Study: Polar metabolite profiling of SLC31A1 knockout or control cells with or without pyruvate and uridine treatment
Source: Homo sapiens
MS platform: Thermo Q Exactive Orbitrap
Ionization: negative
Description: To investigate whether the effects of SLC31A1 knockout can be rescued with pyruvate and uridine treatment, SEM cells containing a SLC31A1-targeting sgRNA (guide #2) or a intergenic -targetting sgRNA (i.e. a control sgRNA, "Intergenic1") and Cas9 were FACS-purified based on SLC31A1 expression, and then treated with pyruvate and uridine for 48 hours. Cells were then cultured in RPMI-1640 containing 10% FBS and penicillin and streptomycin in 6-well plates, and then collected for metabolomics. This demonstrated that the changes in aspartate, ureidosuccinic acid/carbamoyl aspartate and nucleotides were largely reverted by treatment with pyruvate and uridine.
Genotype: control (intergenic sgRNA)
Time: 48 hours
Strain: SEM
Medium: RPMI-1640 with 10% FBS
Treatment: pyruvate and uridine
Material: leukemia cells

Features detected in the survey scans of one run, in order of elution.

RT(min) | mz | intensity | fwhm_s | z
10.45 | 279.036 | 2.4e5 | 17 | -
10.45 | 187.025 | 1.9e5 | 21 | -
10.45 | 257.030 | 1.8e5 | 12 | -
10.45 | 133.009 | 1.6e5 | 9 | -
10.45 | 389.073 | 1.5e5 | 24 | -
10.45 | 239.077 | 1.4e5 | 9 | -
10.45 | 222.062 | 1.2e5 | 9 | -
10.45 | 421.063 | 1.1e5 | 27 | -
10.45 | 481.065 | 1.1e5 | 17 | -
10.45 | 521.059 | 1.0e5 | 14 | -
10.45 | 132.973 | 8.5e4 | 9 | -
10.45 | 279.072 | 8.5e4 | 14 | -
10.45 | 365.054 | 7.4e4 | 9 | -
10.47 | 348.026 | 3.1e5 | 14 | -
10.47 | 361.022 | 1.7e5 | 17 | -
10.47 | 507.044 | 1.6e5 | 8 | -
10.47 | 380.065 | 9.7e5 | 26 | 1
10.47 | 323.063 | 8.8e5 | 27 | 1
10.47 | 367.052 | 4.2e5 | 24 | 1
10.47 | 381.049 | 3.7e5 | 6 | -
10.47 | 379.068 | 2.7e5 | 26 | -
10.47 | 521.115 | 1.6e5 | 15 | 1
10.47 | 213.040 | 1.3e5 | 11 | -
10.47 | 493.064 | 1.3e5 | 18 | -
10.47 | 539.070 | 1.3e5 | 12 | 1
10.47 | 159.030 | 9.6e4 | 15 | -
10.47 | 174.013 | 8.5e4 | 11 | -
10.49 | 390.037 | 8.3e4 | 6 | -
10.50 | 392.016 | 9.8e5 | 8 | -
10.50 | 161.046 | 8.5e5 | 14 | -
10.50 | 391.033 | 4.4e5 | 6 | -
10.50 | 168.991 | 3.4e5 | 12 | -
10.50 | 537.054 | 3.4e5 | 8 | 1
10.50 | 357.970 | 2.4e5 | 13 | -
10.50 | 321.028 | 1.4e5 | 12 | -
10.50 | 215.033 | 1.4e5 | 12 | -
10.50 | 201.041 | 1.4e5 | 20 | -
10.50 | 171.139 | 1.3e5 | 66 | -
10.50 | 221.060 | 1.2e5 | 8 | -
10.50 | 156.996 | 1.1e5 | 14 | -
10.50 | 112.999 | 1.0e5 | 26 | -
10.50 | 463.055 | 7.6e4 | 13 | -
10.52 | 275.041 | 6.9e5 | 14 | -
10.52 | 326.974 | 1.2e5 | 21 | -
10.52 | 395.064 | 1.2e5 | 8 | -
10.54 | 579.103 | 1.7e5 | 12 | 1
10.55 | 365.073 | 1.7e5 | 37 | -
10.55 | 198.061 | 8.6e4 | 8 | -
10.55 | 99.020 | 7.9e4 | 8 | -
10.55 | 124.994 | 7.8e4 | 21 | -
10.55 | 537.109 | 7.6e4 | 6 | -
10.55 | 328.937 | 7.4e4 | 15 | -
10.57 | 438.023 | 2.3e5 | 14 | -
10.57 | 338.073 | 1.9e5 | 8 | 1
10.57 | 149.009 | 1.4e5 | 11 | -
10.57 | 115.076 | 1.0e5 | 21 | -
10.57 | 266.088 | 9.5e4 | 12 | -
10.57 | 531.084 | 9.5e4 | 15 | -
10.57 | 424.054 | 9.2e4 | 6 | -
10.57 | 262.057 | 8.3e4 | 14 | -
10.57 | 386.016 | 7.9e4 | 15 | -
10.57 | 138.986 | 7.9e4 | 14 | -
10.57 | 237.025 | 7.5e4 | 7 | -
10.57 | 244.971 | 7.5e4 | 5 | -
10.59 | 452.993 | 1.4e5 | 14 | 1
10.60 | 88.988 | 1.3e6 | 9 | -
10.60 | 247.046 | 5.7e5 | 13 | -
10.60 | 228.997 | 5.5e5 | 37 | -
10.60 | 146.025 | 1.4e5 | 87 | -
10.60 | 459.001 | 1.4e5 | 20 | -
10.60 | 352.041 | 1.4e5 | 4 | -
10.60 | 599.111 | 9.3e4 | 15 | -
10.60 | 423.254 | 8.4e4 | 27 | -
10.60 | 426.982 | 7.8e4 | 23 | -
10.62 | 261.025 | 7.9e5 | 11 | -
10.62 | 467.085 | 2.0e5 | 19 | -
10.62 | 438.982 | 1.9e5 | 20 | 1
10.62 | 534.968 | 1.4e5 | 15 | -
10.62 | 647.007 | 8.6e4 | 15 | -
10.62 | 217.035 | 1.5e6 | 14 | 1
10.62 | 437.019 | 1.4e6 | 17 | -
10.62 | 157.012 | 4.0e5 | 18 | -
10.62 | 422.993 | 3.4e5 | 8 | -
10.62 | 332.063 | 3.1e5 | 12 | 1
10.62 | 423.053 | 2.9e5 | 23 | -
10.62 | 197.977 | 2.2e5 | 21 | -
10.62 | 237.124 | 1.3e5 | 5 | -
10.62 | 105.757 | 1.1e5 | 27 | -
10.62 | 422.795 | 9.8e4 | 6 | -
10.62 | 185.112 | 9.3e4 | 74 | -
10.64 | 422.977 | 1.9e5 | 21 | -
10.64 | 422.947 | 8.1e4 | 8 | -
10.65 | 135.071 | 6.3e5 | 20 | -
10.65 | 307.048 | 5.5e5 | 17 | 1
10.65 | 135.038 | 4.1e5 | 8 | -
10.65 | 135.020 | 3.3e5 | 11 | -
10.65 | 72.993 | 3.3e5 | 8 | -
10.65 | 273.025 | 2.9e5 | 19 | 1
10.65 | 89.006 | 1.5e5 | 9 | -
10.65 | 228.984 | 1.3e5 | 14 | -
